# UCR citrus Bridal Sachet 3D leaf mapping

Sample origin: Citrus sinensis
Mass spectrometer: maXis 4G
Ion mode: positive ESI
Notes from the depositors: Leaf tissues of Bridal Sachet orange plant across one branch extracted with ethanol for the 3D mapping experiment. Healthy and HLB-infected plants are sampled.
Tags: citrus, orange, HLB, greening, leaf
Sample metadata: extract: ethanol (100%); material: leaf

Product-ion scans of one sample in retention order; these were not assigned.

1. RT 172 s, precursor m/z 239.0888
strong (>30%): 239.085
medium (5-30%): 223.170

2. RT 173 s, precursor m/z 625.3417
strong (>30%): 317.063
medium (5-30%): 121.100 123.116 127.039 153.130 169.115 303.085 305.249 307.255 318.070 341.267 622.408
weak (<5%): 163.059 287.236 302.049 311.149 324.267 325.271

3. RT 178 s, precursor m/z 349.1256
strong (>30%): 349.126
medium (5-30%): 96.089 145.049 161.098 177.049 201.162 213.121 229.087 239.045 245.112 293.057 293.144 295.129 304.074 309.129 310.054 315.082 347.179

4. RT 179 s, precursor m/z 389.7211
strong (>30%): 340.205 354.206 375.724 389.721
medium (5-30%): 86.099 89.060 119.052 133.023 147.058 195.097 216.115 237.126 291.681 306.024 309.219 327.769 346.093 367.729

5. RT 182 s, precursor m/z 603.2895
strong (>30%): 603.297
medium (5-30%): 146.058 160.076 168.145 175.043 187.110 188.116 197.033 215.093 215.119 247.133 321.245 336.054 337.248 459.146 555.193 586.716 601.271

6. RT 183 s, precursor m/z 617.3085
strong (>30%): 617.315
medium (5-30%): 86.033 93.071 141.087 145.027 146.061 146.101 149.139 163.079 177.057 181.057 200.067 205.132 319.155 370.185 413.154 562.203 614.290

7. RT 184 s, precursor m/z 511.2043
strong (>30%): 494.177
medium (5-30%): 191.080 307.129 451.179 495.178 496.178
weak (<5%): 127.038 177.052 289.116 308.133 332.134 350.132 389.170 406.203 415.117 415.155 478.199 494.106

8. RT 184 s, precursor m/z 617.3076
strong (>30%): 617.306
medium (5-30%): 145.049 145.106 160.076 177.054 177.156 190.042 205.130 207.142 233.120 237.008 308.119 331.074 523.108 528.748 609.747 615.263 615.626

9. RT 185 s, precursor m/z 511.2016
strong (>30%): 177.057 207.067 494.179
medium (5-30%): 110.025 122.068 159.085 161.037 177.027 178.054 191.075 211.129 215.082 245.081 273.070 277.266 347.084 369.140 391.151

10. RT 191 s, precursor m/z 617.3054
strong (>30%): 617.301
medium (5-30%): 97.028 117.091 133.109 145.024 160.082 213.045 214.168 219.175 239.170 315.077 319.224 359.142 513.782 529.345 569.222 587.105 615.318

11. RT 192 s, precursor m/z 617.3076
strong (>30%): 617.301
medium (5-30%): 117.064 121.099 133.084 149.058 163.072 195.115 272.141 273.128 325.134 327.115 335.238 376.090 386.109 477.702 501.172 516.696 615.281

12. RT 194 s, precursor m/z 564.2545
strong (>30%): 177.054 193.125 308.091 564.253
medium (5-30%): 115.059 127.036 148.129 177.120 178.070 179.059 231.097 234.988 309.093 310.088 466.657 520.166 546.261 562.151

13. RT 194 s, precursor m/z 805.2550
strong (>30%): 329.102
medium (5-30%): 159.115 215.101 247.078 253.083 255.049 256.068 270.087 283.094 284.098 289.115 330.103 331.101 347.071 504.106 510.220 581.727 803.463

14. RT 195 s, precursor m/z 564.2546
strong (>30%): 177.055 179.046 308.089 546.249
medium (5-30%): 133.104 151.106 155.104 156.083 167.067 175.102 178.055 193.121 205.120 239.165 304.239 309.102 501.197 562.284

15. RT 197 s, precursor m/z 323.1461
strong (>30%): 323.146
medium (5-30%): 95.088 132.992 137.083 170.996 175.075 180.043 220.011 228.098 230.133 237.003 264.957 281.061 289.100 302.101 306.117 321.187
weak (<5%): 162.053

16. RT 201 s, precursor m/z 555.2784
strong (>30%): 555.275
medium (5-30%): 109.025 119.049 152.000 191.180 194.064 271.246 307.126 339.134 355.034 383.162 452.168 494.242 509.124 517.150 548.122 553.212 553.254

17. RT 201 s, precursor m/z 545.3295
strong (>30%): 543.313 545.335
medium (5-30%): 111.080 150.063 171.051 177.064 217.161 231.046 251.151 275.207 365.260 414.145 418.686 431.187 509.269 542.212 543.236 543.366

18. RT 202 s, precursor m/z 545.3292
strong (>30%): 543.316 545.325
medium (5-30%): 145.101 159.042 159.102 205.120 217.157 251.129 291.271 363.246 365.271 367.247 397.164 507.508 513.263 542.271 543.228
weak (<5%): 294.168

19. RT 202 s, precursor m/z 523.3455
strong (>30%): 109.099 123.116 135.116 177.057 177.161 179.100 181.123 289.053 289.252 291.270 305.245 307.262 309.272 323.260 325.271 327.287
medium (5-30%): 81.071 109.030

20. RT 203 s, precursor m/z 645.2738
strong (>30%): 645.271
medium (5-30%): 282.175 483.219
weak (<5%): 133.103 135.123 149.077 163.112 195.081 251.063 259.094 283.178 291.139 299.113 307.128 363.078 484.215 642.354 643.364

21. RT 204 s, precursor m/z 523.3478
strong (>30%): 81.067 107.085 109.105 135.114 153.130 169.121 177.055 219.179 237.188 271.246 273.143 289.251 295.256 307.264 308.267 325.274 481.240 507.211

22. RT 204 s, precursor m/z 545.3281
strong (>30%): 543.314 545.329
medium (5-30%): 161.094 207.068 215.000 215.021 277.208 309.089 355.101 365.182 365.230 401.012 413.177 470.990 498.490 535.500 543.246 543.382

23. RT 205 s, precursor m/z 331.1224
strong (>30%): 250.093 331.122
medium (5-30%): 107.083 135.117 149.010 156.037 167.023 171.066 172.068 178.073 183.040 187.079 191.042 217.030 229.113 278.986 287.126 299.111

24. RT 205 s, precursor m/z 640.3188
strong (>30%): 281.174
medium (5-30%): 207.065 282.180 299.191 316.064 331.080 331.125 332.096 461.234 483.223
weak (<5%): 93.070 147.118 148.121 207.137 339.082 443.226 462.224 637.178

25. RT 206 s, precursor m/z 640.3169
strong (>30%): 167.102 171.068 207.136 281.169 311.147 316.053 331.073 332.080 637.195 638.322
medium (5-30%): 177.060 179.111 194.034 207.067 233.115 361.116 377.236 459.306

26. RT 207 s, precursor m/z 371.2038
strong (>30%): 371.209
medium (5-30%): 121.026 151.106 175.040 217.032 229.074 248.135 261.082 268.124 289.151 301.146 302.099 333.142 335.219 342.980 349.132 351.102 369.217

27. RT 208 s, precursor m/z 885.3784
strong (>30%): 885.381
medium (5-30%): 146.059 157.099 185.092 207.062 215.085 260.103 261.119 286.150 307.124 312.136 330.145 331.144 701.303
weak (<5%): 118.061 243.112 385.165 557.219

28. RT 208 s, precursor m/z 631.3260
strong (>30%): 587.345 629.318 631.327
medium (5-30%): 219.134 225.079 289.040 293.076 326.275 365.266 383.275 385.288 423.112 537.247 544.171 545.359 585.333 588.333 599.201

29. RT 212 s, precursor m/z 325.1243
strong (>30%): 325.126
medium (5-30%): 111.117 123.041 128.990 154.980 165.124 181.137 191.007 231.018 244.998 263.143 269.143 278.124 293.144 306.256 308.677 315.146 323.257

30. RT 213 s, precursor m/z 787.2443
strong (>30%): 311.091
medium (5-30%): 129.060 145.029 147.059 153.018 189.005 201.086 220.061 252.078 279.057 281.064 312.086 313.094 370.106 411.113 479.139 785.385 785.440

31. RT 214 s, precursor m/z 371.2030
strong (>30%): 371.203
medium (5-30%): 89.057 99.045 125.048 135.084 138.064 228.114 293.132 297.080 299.251 309.061 330.185 361.995
weak (<5%): 201.052 215.998 248.141 279.098 361.059

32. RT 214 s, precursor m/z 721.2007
strong (>30%): 207.063
medium (5-30%): 147.044 175.038 208.071 316.059
weak (<5%): 153.019 177.053 198.119 207.027 209.062 317.075 353.106 355.168 413.152 414.104 541.049 543.281 575.171

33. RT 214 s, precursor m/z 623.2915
strong (>30%): 281.175 299.183
medium (5-30%): 93.069 147.118 207.140 282.176 300.189
weak (<5%): 161.132 163.060 171.117 208.138 305.248 307.267 323.256 324.260 325.275 443.226

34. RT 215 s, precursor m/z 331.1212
strong (>30%): 250.098 331.124
medium (5-30%): 107.088 131.001 147.121 149.059 159.032 168.035 170.993 177.009 178.071 183.061 199.088 205.037 215.016 237.025 251.126 269.106

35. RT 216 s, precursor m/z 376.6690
strong (>30%): 376.669
medium (5-30%): 261.272 292.125 331.659 340.662 353.666 354.655 355.158
weak (<5%): 117.091 202.115 225.112 240.054 258.786 259.112 306.151 326.141 355.654 367.662

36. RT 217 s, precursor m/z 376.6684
strong (>30%): 376.670
medium (5-30%): 222.110 326.144 340.652 354.654 355.158
weak (<5%): 136.075 196.034 199.091 244.116 312.160 312.660 325.148 339.077 339.139 355.201 355.670 363.184

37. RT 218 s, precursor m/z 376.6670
strong (>30%): 376.666
medium (5-30%): 159.043 218.011 232.039 257.142 264.111 270.116 291.128 297.123 323.121 326.146 331.653 340.657 342.164 354.656 355.162 360.241
weak (<5%): 285.135

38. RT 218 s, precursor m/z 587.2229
strong (>30%): 147.055
medium (5-30%): 111.081 127.033 148.057 574.208 587.230
weak (<5%): 137.062 143.089 145.023 157.065 297.168 327.124 330.160 341.067 425.204 585.231 585.294 585.334

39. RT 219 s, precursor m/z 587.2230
strong (>30%): 147.054 587.225
medium (5-30%): 148.058 197.082 215.110 231.046 233.112 262.099 305.251 311.147 352.084 584.183 585.288
weak (<5%): 282.141 302.992 513.306 550.130 585.507

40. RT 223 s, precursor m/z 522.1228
strong (>30%): 274.072 522.123
medium (5-30%): 149.090 201.176 211.067 230.048 231.052 239.186 242.029 275.079 402.160 467.270 478.111
weak (<5%): 109.098 177.062 228.069 498.496 520.314

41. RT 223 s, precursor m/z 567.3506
strong (>30%): 567.353
medium (5-30%): 109.064 121.100 167.078 199.149 219.080 224.099 236.083 242.112 281.255 283.261 284.271 301.130 327.202 343.665 355.197 454.263 465.242

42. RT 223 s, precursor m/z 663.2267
strong (>30%): 121.101 149.095
medium (5-30%): 93.070 122.105 150.098 361.085
weak (<5%): 127.041 217.051 279.119 293.066 311.144 312.146 317.065 353.094 389.127 488.707 572.203 661.223

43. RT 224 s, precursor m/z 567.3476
strong (>30%): 567.352
medium (5-30%): 137.093 157.098 164.151 167.081 196.108 224.103 242.111 269.121 283.258 313.123 318.093 327.193 327.211 355.194 356.198 454.270 513.304

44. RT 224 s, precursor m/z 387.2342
strong (>30%): 387.229
medium (5-30%): 80.060 132.038 150.956 189.166 241.272 247.208 269.138 279.040 284.038 285.093 296.984 316.053 348.129 349.218 368.247 368.285 385.293

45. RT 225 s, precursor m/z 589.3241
strong (>30%): 589.326
medium (5-30%): 93.068 121.082 128.063 144.074 159.112 167.104 189.028 217.077 246.109 274.109 289.051 303.149 323.250 369.151 408.278 545.335 587.296

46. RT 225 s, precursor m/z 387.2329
strong (>30%): 269.131 387.237
medium (5-30%): 104.072 147.116 161.025 183.116 207.014 232.963 235.120 249.145 265.113 292.136 293.171 316.049 351.116 367.241 371.097 371.221

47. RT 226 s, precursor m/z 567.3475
strong (>30%): 567.351
medium (5-30%): 127.038 137.132 152.071 157.125 191.142 232.062 242.114 247.237 249.061 283.256 327.198 337.185 355.192 422.174 454.260 495.288 565.264

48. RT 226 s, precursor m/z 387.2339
strong (>30%): 269.134 387.236
medium (5-30%): 98.975 119.090 123.121 193.126 213.107 241.071 250.994 261.030 261.130 270.147 307.100 354.122 368.127 369.086 385.268 385.699

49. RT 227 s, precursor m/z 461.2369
strong (>30%): 281.173
medium (5-30%): 147.116 207.134 282.175
weak (<5%): 95.052 125.057 129.072 153.031 168.005 171.116 225.117 227.161 263.067 282.252 296.123 359.249 415.661 440.224

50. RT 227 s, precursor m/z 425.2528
strong (>30%): 425.247
medium (5-30%): 123.124 132.077 136.917 144.089 205.135 208.091 211.028 241.094 243.017 261.115 295.697 411.091 418.158 423.098 423.208 423.255

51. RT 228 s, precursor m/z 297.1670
strong (>30%): 297.164
medium (5-30%): 95.088 121.025 157.100 175.058 237.027 279.151 279.217 279.263 295.145

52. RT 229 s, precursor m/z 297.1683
strong (>30%): 297.167
medium (5-30%): 121.106 129.054 143.093 145.125 175.138 233.113 257.245 263.147 271.110 275.143 279.135 279.160 285.099 286.079 287.160

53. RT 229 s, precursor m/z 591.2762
strong (>30%): 369.152 370.152 591.273
medium (5-30%): 141.108 161.063 177.065 199.063 243.156 245.113 255.113 261.221 275.238 305.253 334.109 395.167 551.440 575.260 589.256

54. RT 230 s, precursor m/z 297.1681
strong (>30%): 297.167
medium (5-30%): 112.990 123.139 155.032 201.007 203.147 219.020 221.185 223.129 229.004 261.144 279.158 280.219

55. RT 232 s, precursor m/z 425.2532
strong (>30%): 425.250
medium (5-30%): 140.067 163.112 173.012 179.147 190.004 234.070 243.044 305.047 308.082 330.129 352.081 374.029 380.139 381.115 395.074 423.162 423.243

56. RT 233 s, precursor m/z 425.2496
strong (>30%): 425.250
medium (5-30%): 123.098 163.150 169.062 191.054 210.017 216.049 290.047 302.028 312.698 338.300 361.669 375.694 380.105 383.678 385.175 394.068 394.098

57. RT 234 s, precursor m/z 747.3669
strong (>30%): 383.675 384.178 747.367
medium (5-30%): 333.135 374.674 384.681 429.282 441.243 502.295 609.300 692.381 705.366 720.361 721.375 722.391 723.403 732.374 733.379

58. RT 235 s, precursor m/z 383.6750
strong (>30%): 383.675
medium (5-30%): 368.667 374.669
weak (<5%): 130.067 198.067 275.191 313.132 318.123 321.144 341.162 355.177 360.674 361.165 369.163 369.673 369.705 375.170 376.165

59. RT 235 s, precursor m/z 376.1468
strong (>30%): 376.146
medium (5-30%): 130.064
weak (<5%): 131.069 163.070 170.056 218.090 226.083 265.092 266.081 284.123 310.108 314.121 321.110 322.121 327.133 354.133 367.114 374.164

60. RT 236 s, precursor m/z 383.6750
strong (>30%): 383.675
medium (5-30%): 130.067 313.130 374.671
weak (<5%): 168.042 194.112 194.128 243.029 301.128 306.075 321.652 332.652 355.172 360.686 365.779 368.668 369.662 375.679
